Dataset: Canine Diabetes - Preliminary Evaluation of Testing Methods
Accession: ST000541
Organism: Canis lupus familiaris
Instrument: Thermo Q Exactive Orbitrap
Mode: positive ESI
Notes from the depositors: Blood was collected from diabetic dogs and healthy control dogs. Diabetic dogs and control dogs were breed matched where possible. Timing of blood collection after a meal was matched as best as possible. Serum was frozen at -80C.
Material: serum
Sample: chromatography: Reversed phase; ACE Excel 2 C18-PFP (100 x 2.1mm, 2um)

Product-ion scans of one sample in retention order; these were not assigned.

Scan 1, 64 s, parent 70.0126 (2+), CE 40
56.9651:999 67.5099:410 72.8669:31 76.5153:609 85.5207:40

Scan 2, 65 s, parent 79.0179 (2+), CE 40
56.9651:999 58.5048:65 67.5099:390 76.5152:460 85.5205:65

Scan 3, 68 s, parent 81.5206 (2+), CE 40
53.0389:49 56.9651:999 58.5049:69 60.9580:145 67.5100:407 69.5065:56 76.5150:472 78.5118:84 85.5206:53

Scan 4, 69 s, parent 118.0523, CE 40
55.0546:190 72.0808:999

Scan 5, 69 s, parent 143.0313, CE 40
56.9426:80 56.9651:124 72.9372:99 84.9597:999 85.0284:53 90.9477:53 102.9704:259 113.9634:71 120.9806:110 131.9741:74

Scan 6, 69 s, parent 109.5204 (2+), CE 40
56.9651:999 57.0338:183 76.5150:118 85.5206:59 87.0041:52 97.9913:60 98.0123:106 107.0177:61 116.0017:70 133.0169:87

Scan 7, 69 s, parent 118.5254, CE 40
55.0546:160 72.0808:999 73.0844:53

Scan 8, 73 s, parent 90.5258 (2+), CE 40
56.9651:999 58.5048:56 67.5100:393 76.5151:567 79.0179:95 85.5206:113 88.0232:111

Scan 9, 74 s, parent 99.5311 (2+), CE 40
56.9651:999 67.5100:354 72.0443:136 76.5151:695 79.0179:171 85.5203:283 87.0040:190 88.0039:107 88.0231:289 97.0092:127

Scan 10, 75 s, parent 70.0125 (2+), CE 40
53.8820:38 54.3436:35 56.9651:999 58.5048:40 67.5101:555 76.5152:405 85.5203:64 112.9164:39

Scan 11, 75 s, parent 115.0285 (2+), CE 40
55.0182:261 56.9651:999 69.0337:200 69.0700:220 70.0653:134 72.9371:130 76.5151:160 128.9856:320 146.9966:545 165.0069:173

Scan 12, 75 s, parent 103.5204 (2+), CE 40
56.9651:999 58.0655:281 60.0446:178 60.0811:98 84.9597:828 85.0283:101 120.9807:128 128.9857:128 146.9962:346 165.0065:98

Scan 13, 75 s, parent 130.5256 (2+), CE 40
56.9651:246 74.0236:105 84.0443:284 84.0808:999 84.9596:527 85.0284:115 97.0076:455 102.9704:140 125.9608:104 146.9967:88

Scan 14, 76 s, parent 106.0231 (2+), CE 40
55.0182:143 56.9651:999 67.5100:125 76.5151:159 79.0543:104 97.0077:274 97.9911:54 128.9858:117 146.9963:461 165.0067:148

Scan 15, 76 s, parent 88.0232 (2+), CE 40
56.9651:999 58.5048:55 60.0447:54 67.5100:373 70.0651:32 76.5152:538 77.0129:41 79.0178:65 85.5206:158 88.0232:77

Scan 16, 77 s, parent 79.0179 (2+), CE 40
56.9651:999 58.5048:63 67.5100:417 76.5152:459 85.5205:67

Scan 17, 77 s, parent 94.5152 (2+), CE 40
51.9953:116 56.9651:999 59.5215:145 62.9901:357 64.9548:196 67.0544:859 71.0290:448 76.5153:120 80.0343:205 80.5105:105

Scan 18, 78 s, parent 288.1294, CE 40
84.0807:576 90.9477:457 131.9742:620 175.0165:999 217.0272:665 261.1471:491 265.9630:591

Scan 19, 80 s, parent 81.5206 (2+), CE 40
53.0389:41 56.9651:999 58.5048:46 60.9580:123 67.5100:451 69.5063:41 71.0291:50 76.5151:531 78.5118:52 85.5206:54

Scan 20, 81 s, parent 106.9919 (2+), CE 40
56.9651:329 60.9580:68 71.9290:44 76.5150:44 78.9967:45 79.0544:314 88.9524:189 97.0077:999 125.0108:67 125.9610:53

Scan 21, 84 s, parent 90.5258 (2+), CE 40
56.9650:999 58.5048:69 67.5100:423 76.5152:537 79.0179:80 85.5206:100 88.0231:125

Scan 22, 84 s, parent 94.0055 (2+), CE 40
56.9650:589 57.0338:134 58.0292:94 64.9548:97 71.0291:305 76.9789:111 80.0343:100 84.9598:224 94.0053:999 158.9035:61

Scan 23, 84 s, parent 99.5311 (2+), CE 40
56.9651:999 58.5049:68 67.5100:372 72.0444:83 76.5151:718 79.0179:220 85.5206:310 88.0231:306 97.0077:107 97.0285:52

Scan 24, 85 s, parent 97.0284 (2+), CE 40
56.0497:101 56.9651:815 67.5100:204 69.0336:357 76.5151:459 78.9970:103 79.0177:102 85.5203:268 88.0229:117 97.0286:999

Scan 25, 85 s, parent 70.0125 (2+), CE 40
56.9651:999 58.5050:42 67.5100:387 76.5150:454 85.5206:37

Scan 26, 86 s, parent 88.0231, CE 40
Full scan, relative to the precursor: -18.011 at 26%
56.9651:999 60.0448:43 79.0179:57 88.0231:84

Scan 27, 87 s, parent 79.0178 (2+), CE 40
56.9651:999 58.5048:45 67.5100:358 76.5151:465 85.5204:95

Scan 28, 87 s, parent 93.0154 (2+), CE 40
56.9651:709 57.0337:256 60.9580:999 69.5067:564 78.5117:416 84.9595:289 87.5169:95 90.0195:70 91.0106:61 102.9701:73

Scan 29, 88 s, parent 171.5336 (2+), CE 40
56.9651:195 72.0445:202 84.9596:999 89.0708:120 98.9756:143 102.9701:207 120.9808:112 134.9961:153 155.0451:261 160.0258:167

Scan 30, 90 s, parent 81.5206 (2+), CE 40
56.9651:999 58.5047:61 60.9580:177 67.5101:479 69.5067:57 76.5151:649 78.5116:96 85.5204:125

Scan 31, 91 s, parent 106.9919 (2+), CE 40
56.9650:319 60.9580:139 68.9524:58 71.9293:71 78.9970:69 79.0543:338 88.9527:245 97.0076:999 104.8002:39 125.0115:72

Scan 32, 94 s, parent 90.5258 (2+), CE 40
56.9651:999 58.5048:60 67.5100:419 76.5151:531 79.0177:90 85.5204:115 88.0231:119

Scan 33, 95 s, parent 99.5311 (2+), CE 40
56.9651:999 58.5049:88 67.5100:459 71.0492:56 72.0445:82 76.5151:724 79.0179:251 85.5206:295 88.0232:345 97.0077:117

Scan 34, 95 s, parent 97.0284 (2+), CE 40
56.0497:119 56.9651:930 67.5100:194 69.0337:485 76.5151:492 78.9971:146 79.0180:118 85.5204:303 88.0232:145 97.0286:999

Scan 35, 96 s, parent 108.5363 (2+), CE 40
53.0389:176 56.9651:977 67.0543:280 76.5152:999 81.0335:176 85.5204:422 88.0229:363 90.9032:276 97.0285:166 125.9609:155

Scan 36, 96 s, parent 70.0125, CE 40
56.9651:999 67.5100:269

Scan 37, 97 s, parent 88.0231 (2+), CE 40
56.9651:999 58.5048:50 60.0447:37 67.5100:296 70.0652:32 76.5152:557 79.0179:54 85.5205:192 86.0179:30 88.0231:83

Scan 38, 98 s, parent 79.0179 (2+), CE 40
56.9651:999 58.5048:45 67.5100:365 76.5152:487 85.5206:96

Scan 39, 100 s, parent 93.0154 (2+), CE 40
56.9651:813 57.0337:199 60.9580:999 69.5065:723 75.0260:89 78.5118:736 81.0141:80 84.9596:340 90.0195:85 139.1593:50

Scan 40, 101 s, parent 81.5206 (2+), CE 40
53.0390:45 56.9651:999 58.5049:54 60.9581:136 67.5100:341 69.5067:70 76.5151:683 78.5117:65 85.5205:100

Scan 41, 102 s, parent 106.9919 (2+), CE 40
56.9652:278 60.9580:86 71.9294:56 76.5154:50 78.9971:167 79.0543:283 88.9528:236 97.0077:999 125.0117:55 162.9666:42

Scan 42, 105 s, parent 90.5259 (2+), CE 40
56.9651:999 58.5048:62 67.5100:438 76.5151:555 79.0179:80 85.5204:94 88.0232:124

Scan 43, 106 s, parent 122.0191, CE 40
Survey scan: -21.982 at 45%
56.9650:274 61.0398:266 78.9970:55 84.9597:999 95.0491:61 97.0077:345 99.0032:54 102.9704:285 105.0032:73 122.0191:603

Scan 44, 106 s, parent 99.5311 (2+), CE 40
56.9651:999 58.0655:57 58.5047:78 67.5100:449 72.0444:82 76.5151:695 79.0177:259 85.5203:199 88.0232:318 97.0076:151

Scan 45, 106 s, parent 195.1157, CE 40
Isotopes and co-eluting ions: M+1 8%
56.9652:373 63.9776:57 84.9597:108 86.0602:999 89.0523:57 150.0564:66 154.9411:91 172.9405:68 172.9534:220 190.9513:386

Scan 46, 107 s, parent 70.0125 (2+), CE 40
56.9651:999 58.5049:39 67.5100:457 76.5152:408 85.5207:34

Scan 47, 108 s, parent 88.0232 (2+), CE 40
56.9651:999 58.5049:55 60.0448:32 67.5100:356 70.0652:32 76.5152:560 79.0179:59 85.5205:159 88.0232:71

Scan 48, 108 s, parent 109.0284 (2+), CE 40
56.9651:999 67.0541:214 67.5100:161 76.5151:427 84.0443:524 85.5203:103 88.0232:186 88.5151:175 90.9033:153 97.5203:482

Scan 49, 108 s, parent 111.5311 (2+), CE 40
56.9651:999 67.5100:158 76.5151:252 79.0179:176 84.0443:566 85.5204:130 88.0230:267 88.5150:148 94.0290:84 97.5203:485

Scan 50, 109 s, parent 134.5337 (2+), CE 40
56.9651:538 84.0443:523 88.5152:331 88.9521:66 97.0077:364 97.5204:999 100.0232:85 106.5258:149 109.0283:151 125.0024:76

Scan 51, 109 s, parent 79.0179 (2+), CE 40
56.9651:999 58.5048:55 67.5100:406 76.5152:420 85.5206:63

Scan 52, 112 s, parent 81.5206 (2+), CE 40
53.0388:49 56.9651:999 58.5048:51 60.9580:146 67.5100:417 69.5065:59 76.5151:589 78.5118:94 85.5206:107

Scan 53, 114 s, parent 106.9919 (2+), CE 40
56.9650:231 60.9580:126 78.0156:38 78.9970:85 79.0543:257 83.5231:50 88.9524:239 97.0077:999 125.0111:63 125.9602:45

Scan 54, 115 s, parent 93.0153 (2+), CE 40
56.9651:881 57.0338:183 60.9580:999 67.5100:88 69.5066:503 75.0262:84 78.5117:448 81.0145:94 84.9597:357 91.0106:95

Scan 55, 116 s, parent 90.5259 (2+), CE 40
56.9651:999 58.5048:81 67.5100:407 76.5151:550 79.0177:68 85.5203:87 88.0232:132

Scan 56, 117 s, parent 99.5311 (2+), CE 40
56.9651:999 58.5049:66 67.5100:348 71.0493:53 72.0444:92 76.5151:605 79.0179:197 85.5204:195 88.0232:308 97.0077:109

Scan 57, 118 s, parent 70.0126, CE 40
52.0682:36 56.9651:999 58.5047:37 67.5099:423

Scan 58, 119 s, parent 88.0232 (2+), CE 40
56.9651:999 58.5048:39 60.0447:47 67.5099:332 70.0652:41 76.5152:465 79.0178:67 85.5205:131 88.0234:75

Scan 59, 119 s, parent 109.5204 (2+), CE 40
56.9651:999 74.9754:40 82.0651:40 85.0283:52 89.0069:144 98.0124:346 107.0177:103 115.0066:210 133.0169:237 151.0267:55

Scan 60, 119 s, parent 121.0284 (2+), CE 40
56.9651:999 61.0398:112 84.9597:832 89.0072:138 97.0077:93 98.0123:445 102.9704:170 107.0175:110 115.0066:217 133.0168:301

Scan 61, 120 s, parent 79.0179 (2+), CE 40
56.9651:999 58.5048:52 67.5100:397 76.5152:463 85.5205:62

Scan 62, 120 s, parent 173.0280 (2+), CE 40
56.9651:999 59.0494:350 89.0069:139 90.9030:47 98.0124:505 107.0176:150 115.0066:204 133.0169:327 151.0274:80 177.0066:86

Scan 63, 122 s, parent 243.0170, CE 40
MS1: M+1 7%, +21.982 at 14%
55.9347:106 56.9650:999 74.9529:73 89.9216:70 113.0707:623 115.0066:387 133.0170:672 151.0279:93 177.0067:117 219.9667:118

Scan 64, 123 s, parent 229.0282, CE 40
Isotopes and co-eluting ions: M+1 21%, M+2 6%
56.9651:941 84.9598:683 117.0394:176 119.0017:196 135.0509:260 160.1389:162 161.0126:248 163.0182:865 194.9319:162 229.0285:999

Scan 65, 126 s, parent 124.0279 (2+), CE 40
56.9651:999 69.0337:387 74.9754:43 81.0446:32 90.0152:59 99.0202:155 108.0255:35 143.0013:87 161.0115:436 179.0226:231

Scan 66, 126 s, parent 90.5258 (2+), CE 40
56.9651:999 58.5048:49 67.5100:338 76.5152:483 79.0177:59 85.5206:89 88.0234:73

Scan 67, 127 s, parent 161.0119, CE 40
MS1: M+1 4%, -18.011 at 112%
56.9426:332 56.9651:999 72.9372:394 84.9597:156 90.9477:252 113.9634:582 119.0017:49 131.9740:572 143.0020:47 161.0120:490

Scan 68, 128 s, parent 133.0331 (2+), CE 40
56.9651:253 69.0337:111 69.0701:167 86.0966:999 87.0998:100 99.0201:76 143.0015:51 161.0118:141 179.0228:50

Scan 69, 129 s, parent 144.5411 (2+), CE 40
56.9651:351 69.0337:145 84.9597:999 85.0285:97 99.0205:76 102.9704:236 116.9659:50 120.9807:108 161.0121:176 179.0226:90

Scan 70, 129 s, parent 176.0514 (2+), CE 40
55.9347:491 56.9652:590 69.0335:480 97.0077:595 99.0203:874 125.0024:999 128.9508:510 146.9614:426 161.0115:878 179.0229:390

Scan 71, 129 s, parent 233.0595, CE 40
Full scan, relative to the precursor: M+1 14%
56.9651:751 84.9600:793 101.9178:120 118.9794:112 123.0232:999 165.0344:598 172.8799:124 213.7963:128

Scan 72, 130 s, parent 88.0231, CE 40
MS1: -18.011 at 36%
56.9651:999 69.0337:47 70.0735:48 79.0177:49 88.0232:82

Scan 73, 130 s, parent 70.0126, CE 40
53.0025:35 56.9651:999 67.5100:397

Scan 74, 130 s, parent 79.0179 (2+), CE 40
56.9651:999 58.5049:47 67.5100:359 76.5152:492 85.5205:73

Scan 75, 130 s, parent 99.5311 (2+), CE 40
56.9651:999 58.5049:103 67.5100:458 71.0494:79 72.0442:113 76.5151:572 79.0177:273 85.5205:192 88.0231:297 97.0078:177

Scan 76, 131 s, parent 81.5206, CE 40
53.0389:32 56.9651:999 60.9580:159

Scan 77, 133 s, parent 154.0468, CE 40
55.9349:354 72.9372:464 78.9973:222 83.0497:214 90.9480:964 97.0077:999 99.0032:261

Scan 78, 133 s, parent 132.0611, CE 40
69.0699:200 86.0963:999

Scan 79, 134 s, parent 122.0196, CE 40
56.9651:801 69.0337:123 84.9597:999 97.0077:280 97.9913:63 99.0036:71 102.9702:258 105.0032:76 116.0017:67 122.0190:468

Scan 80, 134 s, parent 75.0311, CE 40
56.0497:135 56.9651:999 57.0338:732 58.0291:503 61.5788:74 72.9370:69

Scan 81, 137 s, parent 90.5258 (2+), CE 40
56.9651:999 58.5049:68 67.5100:416 76.5152:532 79.0179:60 85.5206:78 88.0233:107

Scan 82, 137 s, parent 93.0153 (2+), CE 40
56.9651:999 57.0338:145 60.9580:707 67.5101:77 69.5067:129 75.0262:114 78.5117:496 84.9598:434 90.0202:90 162.4482:70

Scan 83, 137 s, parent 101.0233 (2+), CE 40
55.0182:598 55.0547:99 56.9651:417 67.5101:97 72.0443:37 73.0284:999 76.5151:83 83.0490:52 101.0233:145 161.0116:36

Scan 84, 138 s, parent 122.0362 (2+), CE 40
56.9651:999 67.5100:287 69.0336:88 76.5152:376 79.0178:224 84.9598:98 85.5206:72 88.0232:254 97.9910:85 161.0117:164

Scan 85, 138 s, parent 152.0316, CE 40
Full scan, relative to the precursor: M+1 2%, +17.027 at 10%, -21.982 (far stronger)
56.9650:540 69.0337:123 88.9528:123 92.9001:502 97.0078:999 106.0096:396 115.0150:151 125.0024:258

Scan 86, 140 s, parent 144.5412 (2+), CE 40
56.9651:999 69.0337:234 74.9755:140 84.9597:925 99.0204:523 102.9703:160 108.0254:338 143.0015:105 161.0120:429 179.0226:241

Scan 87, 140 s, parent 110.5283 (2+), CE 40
56.9652:999 67.5100:226 69.0335:80 76.5152:262 85.5205:69 88.0231:52 97.9913:70 116.0017:56 161.0117:159 179.0230:61

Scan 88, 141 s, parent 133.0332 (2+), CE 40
56.9651:487 69.0338:93 69.0702:174 74.9754:62 86.0965:999 87.0997:98 99.0203:221 108.0253:97 161.0119:201 179.0225:102

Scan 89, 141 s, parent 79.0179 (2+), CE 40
56.9651:999 58.5048:51 67.5100:404 76.5153:432 85.5206:67

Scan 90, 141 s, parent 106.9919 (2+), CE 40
56.9650:174 78.9970:88 79.0545:287 80.0499:44 85.6189:44 88.9524:247 97.0077:999 99.2321:41 125.0115:48 125.9605:60

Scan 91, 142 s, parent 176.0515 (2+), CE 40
55.9348:454 56.9650:678 72.9372:278 97.0075:432 99.0203:607 108.0255:340 125.0023:999 146.9616:407 161.0123:385 194.9916:265

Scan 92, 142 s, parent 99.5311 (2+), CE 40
56.9651:999 58.5048:78 67.5100:419 72.0443:111 76.5151:593 77.0128:67 79.0180:195 85.5206:170 88.0232:303 97.0077:195

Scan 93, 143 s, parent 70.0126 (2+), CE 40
56.9651:999 58.5047:34 67.5100:299 76.5152:459

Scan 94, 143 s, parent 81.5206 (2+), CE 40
53.0389:51 56.9651:999 58.5048:53 60.9580:149 67.5100:422 69.5064:65 76.5151:496 78.5117:92 85.5206:56

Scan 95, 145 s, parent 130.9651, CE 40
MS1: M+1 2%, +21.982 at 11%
56.9651:36 69.0701:30 84.9597:97 86.0964:999

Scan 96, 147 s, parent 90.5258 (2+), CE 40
56.9651:999 58.5048:68 67.5100:422 76.5152:570 79.0178:69 85.5205:108 88.0231:117

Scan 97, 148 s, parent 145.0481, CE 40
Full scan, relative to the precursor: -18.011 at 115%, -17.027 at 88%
56.9651:161 69.0337:41 84.9597:999 85.0285:76 99.0440:43 102.9703:268 116.9661:97 120.9806:135 122.0196:53 138.9914:36

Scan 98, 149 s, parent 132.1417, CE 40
86.0964:999 87.0995:48

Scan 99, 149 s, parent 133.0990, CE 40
86.0964:999 87.0994:126

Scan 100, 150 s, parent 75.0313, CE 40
52.3964:87 56.0498:212 56.9651:999 57.0215:96 57.0338:732 58.0290:387 63.3818:90 67.6296:99 67.8535:87
